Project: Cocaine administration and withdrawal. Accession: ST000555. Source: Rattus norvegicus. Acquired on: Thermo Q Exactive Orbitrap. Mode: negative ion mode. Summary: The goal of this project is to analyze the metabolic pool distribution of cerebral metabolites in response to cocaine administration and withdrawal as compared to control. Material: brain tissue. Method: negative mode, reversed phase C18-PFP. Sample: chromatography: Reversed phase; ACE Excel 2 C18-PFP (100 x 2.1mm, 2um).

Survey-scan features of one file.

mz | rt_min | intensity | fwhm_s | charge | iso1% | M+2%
487.3 | 4.33 | 1.5e4 | 2 | - | - | -
299.1 | 4.33 | 1.0e4 | 2 | - | - | -
404.3 | 4.33 | 8.0e3 | 2 | - | - | -
509.4 | 4.33 | 6.6e3 | 3 | 1 | 45 | -
395.4 | 4.34 | 1.5e4 | 2 | - | - | -
314.2 | 4.34 | 1.2e4 | 3 | - | - | -
336.1 | 4.34 | 5.7e3 | 2 | - | - | -
423.3 | 4.35 | 2.3e4 | 3 | - | - | -
397.3 | 4.35 | 8.6e3 | 3 | 1 | 37 | -
211.2 | 4.35 | 5.9e3 | 2 | - | - | -
745.0 | 4.36 | 2.8e4 | 2 | 1 | 23 | -
227.2 | 4.36 | 8.7e3 | 6 | - | - | -
360.2 | 4.36 | 7.5e3 | 3 | 1 | 29 | -
252.1 | 4.37 | 1.1e4 | 3 | - | - | -
342.1 | 4.37 | 6.2e3 | 4 | - | - | -
329.3 | 4.37 | 5.8e3 | 3 | - | - | -
410.3 | 4.38 | 1.5e4 | 4 | - | - | -
226.2 | 4.38 | 1.3e4 | 2 | - | - | -
351.1 | 4.38 | 1.2e4 | 3 | - | - | -
496.7 | 4.39 | 6.0e3 | 3 | - | - | -
390.9 | 4.40 | 2.1e4 | 2 | 1 | 32 | -
413.1 | 4.40 | 1.2e4 | 2 | - | - | -
206.2 | 4.40 | 1.0e4 | 3 | - | - | -
496.4 | 4.40 | 5.8e3 | 5 | - | - | -
331.3 | 4.41 | 2.9e4 | 2 | 1 | 18 | -
391.2 | 4.41 | 8.3e3 | 4 | - | - | -
330.2 | 4.42 | 5.7e3 | 4 | - | - | -
297.3 | 4.42 | 1.8e4 | 2 | 1 | 26 | -
346.0 | 4.42 | 1.3e4 | 2 | 1 | 34 | 24
955.0 | 4.42 | 1.0e4 | 4 | - | - | -
459.3 | 4.43 | 6.1e3 | 2 | - | - | -
808.9 | 4.44 | 1.3e4 | 2 | - | - | -
350.3 | 4.44 | 6.4e3 | 2 | - | - | -
970.7 | 4.45 | 9.4e3 | 4 | - | - | -
493.3 | 4.46 | 2.2e4 | 2 | 1 | 35 | -
235.3 | 4.46 | 1.9e4 | 2 | - | - | -
466.3 | 4.46 | 1.3e4 | 2 | - | - | -
304.2 | 4.46 | 1.3e4 | 2 | 1 | 21 | 16
154.2 | 4.46 | 9.7e3 | 2 | - | - | -
515.3 | 4.46 | 6.8e3 | 2 | - | - | -
415.0 | 4.46 | 6.4e3 | 2 | - | - | -
239.1 | 4.46 | 8.1e3 | 3 | - | - | -
355.2 | 4.48 | 1.2e4 | 2 | - | - | -
354.3 | 4.49 | 8.2e3 | 3 | - | - | -
860.2 | 4.49 | 8.1e3 | 2 | - | - | -
955.2 | 4.50 | 1.9e4 | 2 | - | - | -
883.0 | 4.51 | 1.0e4 | 2 | 1 | 22 | -
493.3 | 4.52 | 3.4e4 | 2 | 1 | 38 | 11
235.2 | 4.52 | 2.6e4 | 2 | - | - | -
515.3 | 4.52 | 2.1e4 | 3 | 1 | 42 | 17
528.3 | 4.52 | 1.5e4 | 2 | 1 | 31 | -
621.1 | 4.52 | 8.3e3 | 2 | 1 | 48 | -
550.3 | 4.52 | 7.5e3 | 2 | - | - | -
599.0 | 4.52 | 7.3e3 | 3 | 1 | 58 | -
449.3 | 4.52 | 5.9e3 | 3 | - | - | -
424.3 | 4.53 | 1.9e4 | 2 | - | - | -
439.2 | 4.53 | 6.2e3 | 4 | - | - | -
438.4 | 4.53 | 6.1e3 | 2 | - | - | -
355.3 | 4.53 | 1.8e4 | 2 | - | - | -
166.1 | 4.53 | 1.7e4 | 2 | - | - | -
356.5 | 4.53 | 9.6e3 | 11 | - | - | -
392.3 | 4.53 | 7.1e3 | 6 | - | - | -
461.2 | 4.53 | 6.7e3 | 4 | - | - | -
444.3 | 4.54 | 3.1e4 | 2 | 1 | 41 | 20
367.3 | 4.54 | 9.9e3 | 2 | - | - | -
466.3 | 4.54 | 7.4e3 | 2 | - | - | -
268.1 | 4.54 | 6.4e3 | 2 | - | - | -
607.4 | 4.55 | 7.1e3 | 2 | 1 | 35 | -
425.1 | 4.56 | 1.5e4 | 3 | 1 | 31 | -
761.8 | 4.56 | 1.5e4 | 4 | - | - | -
436.3 | 4.56 | 1.0e4 | 2 | - | - | -
736.5 | 4.57 | 1.8e4 | 2 | 1 | 39 | -
761.3 | 4.57 | 1.1e4 | 3 | - | - | -
951.7 | 4.57 | 9.7e3 | 4 | 1 | 70 | -
211.1 | 4.58 | 1.8e4 | 2 | - | - | -
246.1 | 4.58 | 9.0e3 | 4 | - | - | -
174.2 | 4.58 | 8.1e3 | 2 | 1 | 20 | -
283.3 | 4.58 | 1.1e4 | 5 | - | - | -
215.2 | 4.58 | 1.1e4 | 2 | - | - | -
505.3 | 4.58 | 8.7e3 | 3 | - | - | -
397.3 | 4.58 | 6.1e3 | 3 | - | - | -
403.3 | 4.59 | 1.5e4 | 2 | - | - | -
250.8 | 4.59 | 1.2e4 | 10 | - | - | -
307.2 | 4.59 | 1.0e4 | 2 | 1 | 35 | -
272.9 | 4.59 | 7.6e3 | 6 | 1 | 19 | -
383.2 | 4.60 | 7.2e3 | 2 | 1 | 40 | -
899.2 | 4.61 | 7.9e3 | 4 | - | - | -
476.3 | 4.61 | 6.7e3 | 2 | - | - | -
898.7 | 4.61 | 9.0e3 | 3 | - | - | -
264.2 | 4.61 | 7.3e3 | 3 | - | - | -
497.3 | 4.61 | 6.0e3 | 3 | - | - | -
262.1 | 4.62 | 1.9e4 | 3 | 1 | 23 | -
278.2 | 4.62 | 8.3e3 | 2 | - | - | -
770.2 | 4.62 | 5.7e3 | 2 | - | - | -
474.3 | 4.63 | 1.2e4 | 6 | - | - | -
405.3 | 4.63 | 1.2e4 | 2 | - | - | -
187.2 | 4.63 | 7.2e3 | 2 | - | - | -
406.3 | 4.63 | 6.2e3 | 3 | - | - | -
621.5 | 4.64 | 3.1e4 | 2 | 1 | 29 | 9
452.3 | 4.64 | 1.7e4 | 4 | - | - | -
